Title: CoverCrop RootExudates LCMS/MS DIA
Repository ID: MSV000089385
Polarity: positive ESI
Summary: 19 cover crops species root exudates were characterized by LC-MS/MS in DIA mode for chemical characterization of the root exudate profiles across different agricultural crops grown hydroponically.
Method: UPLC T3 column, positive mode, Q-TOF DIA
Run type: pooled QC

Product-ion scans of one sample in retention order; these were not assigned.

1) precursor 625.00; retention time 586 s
s (>50%)	383.204
m (15-50%)	84.960 201.047 228.233 279.094 384.207
w (<15%)	98.962 100.077 124.087 133.086 177.114 229.141 229.236 277.216 301.077 319.225 321.240 327.143 371.163 399.179 515.263 608.372

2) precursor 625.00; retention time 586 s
s (>50%)	228.232 383.204
m (15-50%)	84.961 98.962 100.076 133.087 201.047 279.094 301.076 319.225 321.242 384.209 399.179
w (<15%)	95.087 124.087 277.218 280.098 412.243 427.212 434.256 515.263 608.376

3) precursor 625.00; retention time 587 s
s (>50%)	84.960 201.047 228.232 279.094 319.225 383.204 399.181
m (15-50%)	98.962 100.076 100.958 124.086 133.088 229.142 280.097 301.076 321.240 371.166 412.242 427.214 434.257 515.267
w (<15%)	384.207

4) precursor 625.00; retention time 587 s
s (>50%)	84.960 201.047 279.094 319.224 383.205 399.180
m (15-50%)	91.055 98.962 100.077 100.958 124.088 133.087 228.233 229.142 301.076 321.240 371.166 412.242 434.257 434.757 456.269 515.263

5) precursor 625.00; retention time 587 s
s (>50%)	84.960 201.047 279.094 319.225 399.180
m (15-50%)	69.995 98.962 100.076 100.958 124.086 280.099 301.076 321.241 371.164 383.205 412.241 427.211 434.255 434.759 456.266 515.264
w (<15%)	91.055

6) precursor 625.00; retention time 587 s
s (>50%)	84.960 201.047 279.094 319.225 399.180 434.255
m (15-50%)	98.962 100.076 124.088 133.088 229.142 301.077 321.240 353.211 371.163 383.205 412.244 427.215 434.759 456.269 456.773 515.266

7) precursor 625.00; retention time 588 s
s (>50%)	84.960 98.962 201.047 279.094 319.225 399.180 434.256 456.271
m (15-50%)	100.076 100.958 124.088 124.966 229.142 301.077 321.239 353.211 371.164 383.206 434.757 456.771 478.283 515.263

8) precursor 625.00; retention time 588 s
s (>50%)	84.960 98.962 201.047 279.094 319.225 399.179 456.270
m (15-50%)	69.994 91.055 100.076 124.088 229.143 301.077 321.242 353.210 371.164 383.201 434.254 434.758 456.771 478.283 515.261

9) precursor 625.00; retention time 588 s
s (>50%)	84.960 201.047 279.094 319.225 399.178 456.270
m (15-50%)	69.994 98.962 100.076 100.957 124.085 301.076 321.240 353.210 371.161 383.207 411.095 434.258 456.770 478.281 478.784 515.262

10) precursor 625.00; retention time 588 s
s (>50%)	84.960 201.047 279.095 319.225 399.180 456.268 478.282
m (15-50%)	98.962 100.076 100.958 124.087 229.142 301.075 321.238 353.211 371.166 383.205 411.095 434.257 456.772 478.785 515.264

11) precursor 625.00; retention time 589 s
s (>50%)	84.959 98.962 201.047 279.094 319.224 411.094 478.283
m (15-50%)	100.076 100.956 124.087 229.142 281.054 301.076 321.241 371.164 399.182 412.096 413.094 456.270 478.785 500.295 515.265

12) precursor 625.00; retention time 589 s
s (>50%)	84.960 201.047 279.094 411.094
m (15-50%)	98.962 100.076 100.958 124.087 281.052 301.077 319.224 321.241 399.180 412.094 413.091 456.268 478.282 500.296 515.262
w (<15%)	371.164 383.208 478.782

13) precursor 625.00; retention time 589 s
s (>50%)	411.094
m (15-50%)	84.960 98.962 100.075 201.047 279.094 281.052 301.077 319.225 321.241 412.095 413.092 515.261
w (<15%)	100.957 124.087 207.033 229.142 371.165 399.178 478.282 500.297 522.309

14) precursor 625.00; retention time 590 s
s (>50%)	411.093
m (15-50%)	84.959 98.962 201.047 279.093 281.051 319.225 321.241 412.094 413.091
w (<15%)	69.994 100.076 124.087 207.032 229.142 267.000 280.097 301.075 478.280 500.294 515.263 522.307

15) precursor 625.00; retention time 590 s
s (>50%)	411.094
m (15-50%)	84.960 201.047 279.093 281.052 319.224 412.095 413.092
w (<15%)	98.962 100.076 100.957 124.087 207.033 229.141 265.022 267.001 301.077 321.241 371.162 414.093 500.296 515.262

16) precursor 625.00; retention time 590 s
s (>50%)	411.094
m (15-50%)	84.960 201.047 279.094 281.051 319.225 412.095 413.093
w (<15%)	98.962 100.076 100.958 124.087 133.014 207.033 229.141 267.002 280.097 301.076 321.239 414.092 515.262

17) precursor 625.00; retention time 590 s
s (>50%)	411.094
m (15-50%)	84.960 201.047 279.094 281.051 319.224 412.094 413.092
w (<15%)	98.962 100.076 100.958 124.087 133.014 172.170 191.001 207.032 267.001 301.076 321.242 371.162 414.092 515.263

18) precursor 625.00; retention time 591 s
s (>50%)	411.094
m (15-50%)	84.960 201.047 279.093 281.052 319.223 412.094 413.092
w (<15%)	98.962 100.077 124.087 172.171 191.003 207.033 229.141 254.249 265.022 267.001 301.075 321.240 414.094 515.263

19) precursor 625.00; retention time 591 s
s (>50%)	411.094
m (15-50%)	84.960 172.170 201.046 279.094 281.052 319.225 412.095 413.093
w (<15%)	98.962 100.076 100.957 124.088 133.015 207.033 254.248 267.002 301.075 321.240 414.094 515.263

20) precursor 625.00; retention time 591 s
s (>50%)	411.094
m (15-50%)	84.960 172.170 201.047 279.094 281.052 319.224 412.095 413.092
w (<15%)	98.962 100.076 100.957 124.088 207.033 229.143 254.248 267.000 282.053 301.075 321.241 371.163 515.263

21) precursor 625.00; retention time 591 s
s (>50%)	411.094
m (15-50%)	84.960 98.961 172.169 201.047 279.094 281.051 319.225 412.094 413.093
w (<15%)	69.994 91.055 100.076 100.957 124.087 207.032 254.248 267.000 301.076 321.240 371.165 515.265

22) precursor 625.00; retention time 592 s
s (>50%)	411.094
m (15-50%)	84.960 98.962 100.076 172.170 201.047 279.095 281.051 319.225 412.095 413.092
w (<15%)	100.956 124.087 124.965 207.034 254.248 267.000 280.099 301.077 321.241 371.164 515.262

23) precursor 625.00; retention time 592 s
s (>50%)	411.094
m (15-50%)	84.960 98.962 100.076 172.170 201.047 279.094 319.225 412.094 413.092
w (<15%)	69.994 95.086 100.957 124.087 207.034 229.143 254.249 280.098 281.052 283.225 301.075 321.241

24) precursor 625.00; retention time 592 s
s (>50%)	279.094 319.225 411.094
m (15-50%)	84.960 98.962 100.076 124.087 172.170 201.047 301.077 321.240 412.095 413.090
w (<15%)	95.086 100.958 207.033 229.140 281.052 283.225 355.244 371.163 515.263

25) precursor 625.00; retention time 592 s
s (>50%)	84.960 98.962 201.047 279.095 319.225 411.094
m (15-50%)	100.076 124.087 281.052 301.076 321.241 355.247 412.097 413.092 515.264
w (<15%)	69.994 95.087 100.957 124.965 172.169 229.142 371.163

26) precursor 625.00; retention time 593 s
s (>50%)	84.960 98.962 201.047 279.094 319.226 411.094
m (15-50%)	100.076 124.087 229.142 283.224 301.077 320.229 321.240 355.246 371.162 412.096
w (<15%)	81.071 95.085 100.956 280.098 281.056 515.263

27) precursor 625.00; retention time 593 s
s (>50%)	84.960 98.962 201.047 279.094 319.225
m (15-50%)	69.994 91.054 95.087 100.076 124.087 229.141 280.098 301.075 320.230 321.240 355.246 371.162 411.094
w (<15%)	81.071 124.966 283.226 515.258

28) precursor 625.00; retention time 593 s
s (>50%)	84.960 201.046 279.094 319.224
m (15-50%)	98.962 100.076 124.087 229.142 301.076 321.241 355.247 371.164
w (<15%)	69.995 91.056 95.085 100.959 124.965 202.053 280.100 283.227 320.232 411.094

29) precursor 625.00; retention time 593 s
s (>50%)	84.960 98.963 201.047 279.093 319.224
m (15-50%)	69.994 91.054 100.076 100.958 124.088 229.142 301.077 321.239 355.245 371.165 421.306 516.443
w (<15%)	95.086 124.965 280.098 283.225 320.226

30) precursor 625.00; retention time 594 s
s (>50%)	84.960 100.076 201.046 279.093 319.224
m (15-50%)	91.055 95.086 98.961 100.957 124.087 124.965 229.142 301.075 320.231 321.239 355.246 371.163 421.304 516.444
w (<15%)	69.994 280.098 283.225

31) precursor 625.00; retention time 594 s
s (>50%)	84.960 201.047 279.094 319.224
m (15-50%)	91.054 98.962 100.076 100.958 124.087 229.141 280.096 301.076 320.230 321.239 371.166 421.306 516.442
w (<15%)	124.966 202.050 283.223 335.219 498.431

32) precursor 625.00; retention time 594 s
s (>50%)	84.960 201.046 279.094 319.225
m (15-50%)	91.055 95.086 98.962 100.076 100.957 124.088 124.966 229.143 301.076 321.240 371.164 421.303 516.444
w (<15%)	69.994 95.052 327.251 335.214 399.272

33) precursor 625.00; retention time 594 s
s (>50%)	84.960 98.962 201.046 279.094 319.225
m (15-50%)	100.077 124.087 301.076 320.231 321.240 327.254 371.162 399.272 421.305
w (<15%)	69.995 91.055 95.050 95.086 100.957 124.965 229.142 280.098

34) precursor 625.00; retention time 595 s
s (>50%)	84.960 279.095 319.225
m (15-50%)	58.029 58.065 69.993 98.961 100.076 100.956 124.087 201.047 301.078 327.254 399.273
w (<15%)	81.070 91.056 95.049 95.087 124.965 320.230 321.243 421.305

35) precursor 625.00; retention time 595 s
s (>50%)	84.960 201.047 279.094 319.225
m (15-50%)	98.962 100.076 124.088 228.233 301.077 321.240 327.251 399.273 421.303
w (<15%)	69.994 95.050 95.086 100.957 229.142 280.098 320.226 335.218 371.163

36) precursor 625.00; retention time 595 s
s (>50%)	84.960 201.047 279.095 319.225
m (15-50%)	98.962 100.076 124.087 301.077 311.296 320.228 321.241 327.252 399.272
w (<15%)	69.994 100.957 211.112 228.232 229.142 324.330 335.216 371.166 421.308

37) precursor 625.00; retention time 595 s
s (>50%)	84.960 201.047 279.094 319.225 399.273
m (15-50%)	98.962 100.076 124.088 211.112 228.232 301.075 311.295 321.241 324.326 327.252
w (<15%)	95.050 98.986 100.958 124.965 229.141 320.227 371.164

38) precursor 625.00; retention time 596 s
s (>50%)	84.960 201.046 279.094 319.224
m (15-50%)	98.962 100.076 211.112 228.232 301.075 311.295 320.230 324.326 327.250 399.273
w (<15%)	91.055 100.958 124.087 229.142 280.098 321.239 371.165 444.407

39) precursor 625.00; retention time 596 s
s (>50%)	201.047 211.112 279.094 319.224
m (15-50%)	84.960 98.962 100.076 124.087 196.089 228.232 301.075 311.295 320.229 321.238 324.327 327.251 399.271
w (<15%)	95.051 100.958 153.069 371.166 444.405

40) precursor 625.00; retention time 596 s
s (>50%)	211.112 319.225
m (15-50%)	84.960 98.962 100.076 196.090 201.047 228.233 279.094 301.076 311.295 320.230 324.327 327.250 399.273
w (<15%)	100.958 124.087 153.069 168.093 212.115 321.239 444.404

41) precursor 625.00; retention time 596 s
s (>50%)	211.112 319.224
m (15-50%)	84.960 98.962 100.077 196.089 201.047 279.094 311.295 324.328
w (<15%)	100.956 152.063 153.070 168.093 212.115 228.232 301.076 320.228 321.239 327.250 399.274 443.301

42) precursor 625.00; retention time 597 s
s (>50%)	211.112 319.225
m (15-50%)	84.960 98.962 196.090 201.046 279.093
w (<15%)	95.050 100.076 105.071 124.087 153.070 167.085 168.092 212.116 301.075 311.296 320.227 321.238 324.326 327.250 443.299

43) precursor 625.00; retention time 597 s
s (>50%)	211.112 319.225
m (15-50%)	84.960 98.962 196.088 201.047 279.094 443.298
w (<15%)	100.076 105.071 124.088 152.063 153.070 168.094 212.116 301.076 311.297 320.229 321.238 324.326 327.250 504.273

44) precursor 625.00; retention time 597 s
s (>50%)	211.112 319.225
m (15-50%)	84.960 98.962 100.076 196.089 201.047 279.094 443.299
w (<15%)	100.958 105.070 124.088 152.063 153.069 168.095 212.115 301.076 320.227 321.240 327.250 526.282 548.295

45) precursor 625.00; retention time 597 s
s (>50%)	211.112 319.225
m (15-50%)	84.960 98.962 100.077 196.089 201.047 279.095 443.298
w (<15%)	100.957 105.071 124.087 153.070 168.094 212.115 301.076 320.227 321.241 371.277 526.283 548.297 570.309

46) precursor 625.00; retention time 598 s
s (>50%)	211.112 319.225
m (15-50%)	84.960 98.962 100.076 105.071 196.089 201.047 279.093 301.075 371.278 443.299 570.309
w (<15%)	95.050 124.087 153.070 212.116 320.229 321.238 425.286 548.299 592.322

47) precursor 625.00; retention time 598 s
s (>50%)	201.046 211.112 279.094 319.224
m (15-50%)	84.960 98.962 100.076 105.070 196.089 301.076 321.238 324.328 371.277 443.298 548.294 570.309 592.320
w (<15%)	100.957 124.086 320.228 327.252 592.823

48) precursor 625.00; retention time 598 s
s (>50%)	201.046 279.094 319.225
m (15-50%)	84.960 98.961 100.076 105.070 124.087 211.111 301.076 321.241 324.326 371.277 425.291 443.299 487.325 548.297 570.308 592.321 614.333
w (<15%)	320.228 371.164

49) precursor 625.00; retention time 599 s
s (>50%)	84.960 201.047 279.094 319.225 324.327 371.276
m (15-50%)	98.962 100.076 105.071 124.088 211.113 301.075 321.239 325.331 327.252 339.159 371.164 443.298 487.326 570.308 592.322 614.335

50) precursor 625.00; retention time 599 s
s (>50%)	201.047 279.094 319.225 324.326
m (15-50%)	84.960 98.962 100.076 105.071 124.087 301.077 321.240 325.330 339.158 371.163 371.277 487.325 529.366
w (<15%)	100.957 443.299 570.306 592.323 614.334

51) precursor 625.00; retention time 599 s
s (>50%)	324.326
m (15-50%)	84.960 98.962 100.076 105.070 201.046 279.094 319.225 321.240 325.330 339.159 371.162 371.276 487.324 507.384 529.362
w (<15%)	100.958 124.087 301.075 504.269 526.284 531.356

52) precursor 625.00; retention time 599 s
s (>50%)	324.326
m (15-50%)	84.960 98.962 100.076 105.070 201.047 279.093 319.224 325.330 339.158 371.165 371.277 487.324 529.364
w (<15%)	124.087 301.076 482.257 504.269 507.383 526.280 531.353 548.292

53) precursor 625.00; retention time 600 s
s (>50%)	324.327
m (15-50%)	84.960 98.961 100.076 105.070 201.046 279.093 319.225 325.330 339.158 371.163 371.277 487.324 504.270 526.281 529.364 531.353 548.296
w (<15%)	301.076 507.382 526.786 570.309

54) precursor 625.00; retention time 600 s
s (>50%)	324.326
m (15-50%)	84.960 98.961 100.077 105.070 201.046 279.094 301.076 319.224 325.329 339.158 371.163 415.304 487.324 504.269 526.283 526.785 529.363 531.352 548.295 548.794 570.309

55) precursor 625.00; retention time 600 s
s (>50%)	105.070 201.047 279.094 324.326 339.157 371.162 526.282 531.352 548.294
m (15-50%)	84.960 98.962 100.076 301.076 319.224 415.303 482.257 504.268 526.783 548.796 570.308 570.811 592.321

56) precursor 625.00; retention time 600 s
s (>50%)	84.960 98.962 105.070 201.047 279.093 319.224 324.326 339.158 371.163 415.303 504.270 526.282 531.351 548.295 570.307 592.321
m (15-50%)	100.076 526.783 548.798 570.812 592.823 614.335

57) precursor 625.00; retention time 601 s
s (>50%)	105.070 201.047 279.094 339.158 371.163 415.303 526.282 531.351 548.293 570.307 592.321
m (15-50%)	84.960 98.962 319.224 504.269 526.785 548.797 570.809 575.377 592.823 614.333 614.836

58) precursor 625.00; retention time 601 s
s (>50%)	105.070 201.047 279.093 339.157 371.163 415.304 548.295 570.308 592.321
m (15-50%)	84.960 98.962 100.076 319.225 526.281 526.783 531.351 548.798 570.809 575.377 592.822 614.334 614.836

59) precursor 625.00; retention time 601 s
s (>50%)	105.070 339.158 371.163 570.308 575.376 592.321 614.334
m (15-50%)	84.960 98.962 100.076 201.047 279.094 319.223 365.146 415.303 526.281 531.352 548.294 548.798 570.810 592.824 614.837

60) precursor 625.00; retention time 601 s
s (>50%)	279.094 371.163
m (15-50%)	84.960 98.962 100.076 105.070 201.047 227.202 319.225 339.158 365.146 415.304 548.295 548.798 570.308 570.811 575.378 592.321 592.822 614.334 614.837 619.402
